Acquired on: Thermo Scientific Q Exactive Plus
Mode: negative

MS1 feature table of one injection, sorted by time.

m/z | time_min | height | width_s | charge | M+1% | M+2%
211.0725 | 0.92 | 6.4e5 | 5 | - | - | -
145.0507 | 0.92 | 3.6e5 | 7 | - | - | -
103.0400 | 0.92 | 3.5e5 | 9 | - | - | -
244.0676 | 0.92 | 3.3e5 | 4 | - | - | -
214.0722 | 0.92 | 3.3e5 | 3 | - | - | -
170.0460 | 0.92 | 3.1e5 | 5 | - | - | -
138.0197 | 0.92 | 2.8e5 | 8 | - | - | -
261.0076 | 0.92 | 2.7e5 | 10 | - | - | -
359.1098 | 0.92 | 2.2e5 | 4 | - | - | -
304.0786 | 0.92 | 1.8e5 | 7 | - | - | -
115.0400 | 0.92 | 1.7e5 | 9 | - | - | -
338.1092 | 0.92 | 1.5e5 | 7 | - | - | -
389.1199 | 0.92 | 1.4e5 | 3 | - | - | -
239.0676 | 0.92 | 1.3e5 | 4 | - | - | -
260.0404 | 0.92 | 1.3e5 | 6 | - | - | -
246.0985 | 0.92 | 1.1e5 | 6 | - | - | -
212.0567 | 0.92 | 9.3e4 | 4 | - | - | -
310.1510 | 0.92 | 9.0e4 | 4 | - | - | -
99.0088 | 0.93 | 4.4e5 | 6 | - | - | -
122.0247 | 0.93 | 4.1e5 | 10 | - | - | -
243.0511 | 0.93 | 4.0e5 | 6 | - | - | -
262.0391 | 0.93 | 1.9e5 | 8 | - | - | -
441.1249 | 0.93 | 1.7e5 | 5 | - | - | -
346.1619 | 0.93 | 1.6e5 | 8 | - | - | -
339.1298 | 0.93 | 1.6e5 | 5 | - | - | -
316.1514 | 0.93 | 1.3e5 | 8 | - | - | -
184.9943 | 0.93 | 1.2e5 | 4 | - | - | -
220.0286 | 0.93 | 9.7e4 | 6 | - | - | -
242.0671 | 0.93 | 9.6e4 | 9 | - | - | -
125.0356 | 0.94 | 9.2e5 | 8 | - | - | -
273.0020 | 0.94 | 1.7e5 | 4 | - | - | -
184.0617 | 0.95 | 3.4e5 | 6 | - | - | -
117.0237 | 0.95 | 1.5e5 | 6 | - | - | -
117.0159 | 0.95 | 1.3e5 | 3 | - | - | -
311.0887 | 0.95 | 9.1e4 | 4 | - | - | -
243.0271 | 0.95 | 9.0e4 | 6 | - | - | -
232.0285 | 0.98 | 2.4e5 | 8 | - | - | -
218.0128 | 0.98 | 1.8e5 | 7 | - | - | -
328.1153 | 0.98 | 1.1e5 | 7 | - | - | -
227.1402 | 0.98 | 1.1e5 | 7 | - | - | -
179.0385 | 0.99 | 3.7e5 | 8 | - | - | -
253.1196 | 0.99 | 1.6e5 | 10 | - | - | -
207.0875 | 0.99 | 1.0e5 | 6 | - | - | -
225.0881 | 0.99 | 1.0e5 | 8 | - | - | -
231.1351 | 1.01 | 1.3e5 | 8 | - | - | -
160.0074 | 1.01 | 8.9e4 | 7 | - | - | -
218.1034 | 1.03 | 1.8e5 | 7 | - | - | -
158.9786 | 1.08 | 5.6e5 | 6 | 1 | 12 | 14
174.9562 | 1.08 | 2.6e5 | 8 | - | - | -
145.0983 | 1.08 | 1.4e5 | 11 | - | - | -
198.9365 | 1.13 | 4.3e5 | 16 | - | - | -
190.9286 | 1.14 | 2.1e5 | 16 | - | - | -
146.9660 | 1.14 | 1.3e5 | 13 | - | - | -
207.9313 | 1.15 | 3.6e5 | 13 | 1 | 3 | -
88.9880 | 1.17 | 5.5e5 | 3 | - | - | -
88.9880 | 1.20 | 7.9e5 | 2 | - | - | -
146.9387 | 1.21 | 1.4e5 | 15 | - | - | -
235.9262 | 1.23 | 3.9e5 | 10 | - | - | -
188.0025 | 1.26 | 3.4e5 | 2 | - | - | -
247.0936 | 1.26 | 1.1e5 | 5 | - | - | -
156.0303 | 1.27 | 9.6e5 | 3 | - | - | -
138.0196 | 1.27 | 9.5e5 | 2 | - | - | -
155.0462 | 1.27 | 9.4e5 | 3 | - | - | -
88.0403 | 1.27 | 9.4e5 | 3 | - | - | -
231.0623 | 1.27 | 9.2e5 | 3 | - | - | -
232.0463 | 1.27 | 9.2e5 | 2 | - | - | -
446.1420 | 1.27 | 8.6e5 | 2 | - | - | -
292.1038 | 1.27 | 8.5e5 | 3 | - | - | -
189.0518 | 1.27 | 8.0e5 | 3 | - | - | -
146.0459 | 1.27 | 8.0e5 | 11 | - | - | -
173.0568 | 1.27 | 7.4e5 | 3 | - | - | -
209.0125 | 1.27 | 7.3e5 | 3 | - | - | -
207.0510 | 1.27 | 7.3e5 | 3 | - | - | -
112.0403 | 1.27 | 7.2e5 | 3 | - | - | -
319.1146 | 1.27 | 7.2e5 | 3 | - | - | -
152.0232 | 1.27 | 7.2e5 | 2 | - | - | -
144.0302 | 1.27 | 7.2e5 | 3 | - | - | -
175.0724 | 1.27 | 7.1e5 | 3 | - | - | -
116.0539 | 1.27 | 6.9e5 | 3 | - | - | -
114.0196 | 1.27 | 6.4e5 | 3 | - | - | -
165.0226 | 1.27 | 5.9e5 | 3 | - | - | -
185.0932 | 1.27 | 5.5e5 | 4 | - | - | -
114.0559 | 1.27 | 5.5e5 | 3 | - | - | -
216.0877 | 1.27 | 5.4e5 | 3 | - | - | -
159.0299 | 1.27 | 5.2e5 | 3 | - | - | -
172.0616 | 1.27 | 5.2e5 | 8 | 1 | 8 | -
115.0036 | 1.27 | 5.1e5 | 3 | - | - | -
413.1302 | 1.27 | 5.1e5 | 3 | - | - | -
163.0249 | 1.27 | 5.1e5 | 3 | - | - | -
377.1203 | 1.27 | 5.0e5 | 2 | - | - | -
323.0985 | 1.27 | 5.0e5 | 3 | - | - | -
238.0721 | 1.27 | 5.0e5 | 2 | - | - | -
275.1250 | 1.27 | 4.7e5 | 2 | - | - | -
228.0991 | 1.27 | 4.6e5 | 3 | - | - | -
241.0580 | 1.27 | 4.6e5 | 2 | - | - | -
201.0881 | 1.27 | 4.2e5 | 3 | - | - | -
103.0400 | 1.27 | 4.2e5 | 3 | - | - | -
293.0880 | 1.27 | 4.2e5 | 3 | - | - | -
94.0298 | 1.27 | 4.1e5 | 3 | - | - | -
158.0459 | 1.27 | 4.1e5 | 3 | - | - | -
269.0701 | 1.27 | 4.1e5 | 2 | - | - | -
204.0877 | 1.27 | 4.0e5 | 3 | - | - | -
189.0405 | 1.27 | 4.0e5 | 3 | - | - | -
339.0934 | 1.27 | 3.9e5 | 5 | - | - | -
301.1042 | 1.27 | 3.9e5 | 2 | - | - | -
295.0672 | 1.27 | 3.9e5 | 3 | - | - | -
455.1405 | 1.27 | 3.9e5 | 2 | - | - | -
188.0929 | 1.27 | 3.8e5 | 3 | - | - | -
168.0244 | 1.27 | 3.8e5 | 2 | - | - | -
85.0294 | 1.27 | 3.8e5 | 3 | - | - | -
125.0356 | 1.27 | 3.8e5 | 3 | - | - | -
349.1253 | 1.27 | 3.7e5 | 3 | - | - | -
280.0497 | 1.27 | 3.7e5 | 3 | - | - | -
93.0458 | 1.27 | 3.7e5 | 4 | - | - | -
192.0337 | 1.27 | 3.7e5 | 2 | - | - | -
181.0369 | 1.27 | 3.6e5 | 2 | - | - | -
300.0838 | 1.27 | 3.6e5 | 2 | - | - | -
333.1303 | 1.27 | 3.5e5 | 2 | - | - | -
280.0862 | 1.27 | 3.4e5 | 2 | - | - | -
200.0565 | 1.27 | 3.3e5 | 4 | - | - | -
197.0681 | 1.27 | 3.3e5 | 2 | - | - | -
166.0371 | 1.27 | 3.3e5 | 2 | - | - | -
184.0728 | 1.27 | 3.3e5 | 3 | - | - | -
418.1105 | 1.27 | 3.2e5 | 2 | - | - | -
264.1089 | 1.27 | 3.2e5 | 2 | - | - | -
531.1569 | 1.27 | 3.2e5 | 3 | - | - | -
132.0666 | 1.27 | 3.2e5 | 3 | - | - | -
349.0712 | 1.27 | 3.2e5 | 2 | - | - | -
108.0203 | 1.27 | 3.2e5 | 2 | - | - | -
233.0667 | 1.27 | 3.2e5 | 4 | - | - | -
248.0235 | 1.27 | 3.2e5 | 2 | - | - | -
465.1362 | 1.27 | 3.1e5 | 2 | - | - | -
187.0726 | 1.27 | 3.1e5 | 3 | - | - | -
175.0378 | 1.27 | 3.0e5 | 3 | - | - | -
305.0879 | 1.27 | 3.0e5 | 3 | - | - | -
399.1148 | 1.27 | 3.0e5 | 3 | - | - | -
251.0774 | 1.27 | 2.9e5 | 3 | - | - | -
206.0493 | 1.27 | 2.9e5 | 2 | - | - | -
350.1097 | 1.27 | 2.9e5 | 2 | - | - | -
185.0455 | 1.27 | 2.9e5 | 3 | - | - | -
185.0680 | 1.27 | 2.9e5 | 2 | - | - | -
281.0880 | 1.27 | 2.8e5 | 3 | - | - | -
292.0677 | 1.27 | 2.8e5 | 2 | - | - | -
201.1246 | 1.27 | 2.7e5 | 7 | - | - | -
526.1773 | 1.27 | 2.7e5 | 2 | - | - | -
405.1152 | 1.27 | 2.7e5 | 2 | - | - | -
143.0350 | 1.27 | 2.7e5 | 4 | - | - | -
271.0571 | 1.27 | 2.7e5 | 2 | - | - | -
249.0617 | 1.27 | 2.6e5 | 3 | - | - | -
297.0829 | 1.27 | 2.6e5 | 3 | - | - | -
349.1616 | 1.27 | 2.5e5 | 2 | - | - | -
239.0233 | 1.27 | 2.5e5 | 3 | - | - | -
387.1154 | 1.27 | 2.5e5 | 3 | - | - | -
247.0393 | 1.27 | 2.5e5 | 2 | - | - | -
216.0988 | 1.27 | 2.5e5 | 2 | - | - | -
217.0831 | 1.27 | 2.5e5 | 3 | - | - | -
336.0938 | 1.27 | 2.5e5 | 3 | - | - | -
190.0181 | 1.27 | 2.5e5 | 3 | - | - | -
391.0999 | 1.27 | 2.4e5 | 2 | - | - | -
116.0353 | 1.27 | 2.4e5 | 4 | - | - | -
236.0600 | 1.27 | 2.4e5 | 2 | - | - | -
193.0719 | 1.27 | 2.4e5 | 3 | - | - | -
242.1148 | 1.27 | 2.4e5 | 2 | - | - | -
324.0396 | 1.27 | 2.4e5 | 3 | - | - | -
219.0511 | 1.27 | 2.3e5 | 3 | - | - | -
312.0214 | 1.27 | 2.3e5 | 2 | - | - | -
185.0568 | 1.27 | 2.3e5 | 3 | - | - | -
224.0235 | 1.27 | 2.3e5 | 3 | - | - | -
190.0358 | 1.27 | 2.3e5 | 3 | - | - | -
305.1354 | 1.27 | 2.2e5 | 3 | - | - | -
278.0704 | 1.27 | 2.2e5 | 2 | - | - | -
344.1096 | 1.27 | 2.2e5 | 2 | - | - | -
126.0197 | 1.27 | 2.2e5 | 3 | - | - | -
306.0833 | 1.27 | 2.2e5 | 2 | - | - | -
190.0721 | 1.27 | 2.1e5 | 3 | - | - | -
347.1095 | 1.27 | 2.1e5 | 2 | - | - | -
325.0779 | 1.27 | 2.1e5 | 3 | - | - | -
283.0494 | 1.27 | 2.0e5 | 2 | - | - | -
353.1091 | 1.27 | 2.0e5 | 3 | - | - | -
176.0564 | 1.27 | 2.0e5 | 3 | - | - | -
127.0513 | 1.27 | 2.0e5 | 3 | - | - | -
288.0362 | 1.27 | 2.0e5 | 3 | - | - | -
203.0563 | 1.27 | 2.0e5 | 3 | - | - | -
257.1144 | 1.27 | 2.0e5 | 2 | - | - | -
92.0254 | 1.27 | 2.0e5 | 2 | - | - | -
264.0728 | 1.27 | 2.0e5 | 4 | - | - | -
345.1302 | 1.27 | 1.9e5 | 2 | - | - | -
272.0778 | 1.27 | 1.9e5 | 3 | - | - | -
318.1307 | 1.27 | 1.9e5 | 2 | - | - | -
262.0933 | 1.27 | 1.9e5 | 3 | - | - | -
303.1198 | 1.27 | 1.8e5 | 4 | - | - | -
262.0570 | 1.27 | 1.8e5 | 2 | - | - | -
256.0942 | 1.27 | 1.8e5 | 2 | - | - | -
187.0613 | 1.27 | 1.8e5 | 3 | - | - | -
237.0616 | 1.27 | 1.8e5 | 4 | - | - | -
511.1780 | 1.27 | 1.8e5 | 2 | - | - | -
242.0782 | 1.27 | 1.7e5 | 2 | - | - | -
677.1772 | 1.27 | 1.7e5 | 2 | - | - | -
330.0941 | 1.27 | 1.7e5 | 2 | - | - | -
279.0722 | 1.27 | 1.7e5 | 3 | - | - | -
